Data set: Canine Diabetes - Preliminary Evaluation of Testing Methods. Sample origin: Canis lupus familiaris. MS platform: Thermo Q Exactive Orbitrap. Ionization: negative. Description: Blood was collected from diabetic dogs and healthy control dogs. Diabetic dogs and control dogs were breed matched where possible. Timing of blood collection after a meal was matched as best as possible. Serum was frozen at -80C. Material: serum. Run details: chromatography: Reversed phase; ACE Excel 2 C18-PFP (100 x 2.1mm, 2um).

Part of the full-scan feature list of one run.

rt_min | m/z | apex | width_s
10.00 | 255.1600 | 2.2e5 | 2
10.00 | 120.0534 | 1.5e5 | 2
10.00 | 350.1113 | 1.2e5 | 3
10.00 | 288.0911 | 9.4e4 | 3
10.00 | 166.8333 | 8.7e4 | 1
10.00 | 495.2708 | 1.7e5 | 2
10.00 | 170.8332 | 9.2e4 | 2
10.00 | 107.0495 | 4.2e5 | 2
10.00 | 651.1397 | 1.6e5 | 2
10.00 | 411.0810 | 1.3e5 | 3
10.00 | 364.1635 | 9.1e4 | 2
10.01 | 645.1972 | 2.8e5 | 2
10.01 | 880.3166 | 2.0e5 | 1
10.01 | 376.1063 | 1.6e5 | 3
10.01 | 503.2415 | 1.6e5 | 2
10.01 | 326.1246 | 5.3e5 | 2
10.01 | 378.0949 | 2.8e5 | 2
10.01 | 886.3340 | 1.8e5 | 1
10.01 | 394.1102 | 8.0e4 | 1
10.01 | 365.0961 | 1.6e5 | 3
10.01 | 651.2154 | 1.1e5 | 1
10.01 | 361.1510 | 1.1e5 | 2
10.01 | 193.0901 | 9.9e4 | 5
10.01 | 155.0714 | 8.4e4 | 2
10.02 | 426.0493 | 1.6e5 | 3
10.02 | 309.0074 | 6.3e5 | 4
10.02 | 228.1602 | 4.3e5 | 2
10.02 | 338.0776 | 4.9e5 | 3
10.03 | 416.0936 | 3.5e5 | 3
10.03 | 478.0640 | 1.2e5 | 4
10.03 | 173.1182 | 5.2e5 | 3
10.03 | 319.1296 | 4.5e5 | 4
10.04 | 241.0173 | 2.5e5 | 4
10.04 | 239.0019 | 7.8e4 | 3
10.04 | 269.1394 | 1.7e5 | 2
10.04 | 211.0973 | 9.4e4 | 3
10.04 | 229.1443 | 1.6e5 | 2
10.05 | 232.1011 | 3.1e5 | 2
10.05 | 166.9243 | 1.8e5 | 51
10.06 | 347.2436 | 2.6e5 | 2
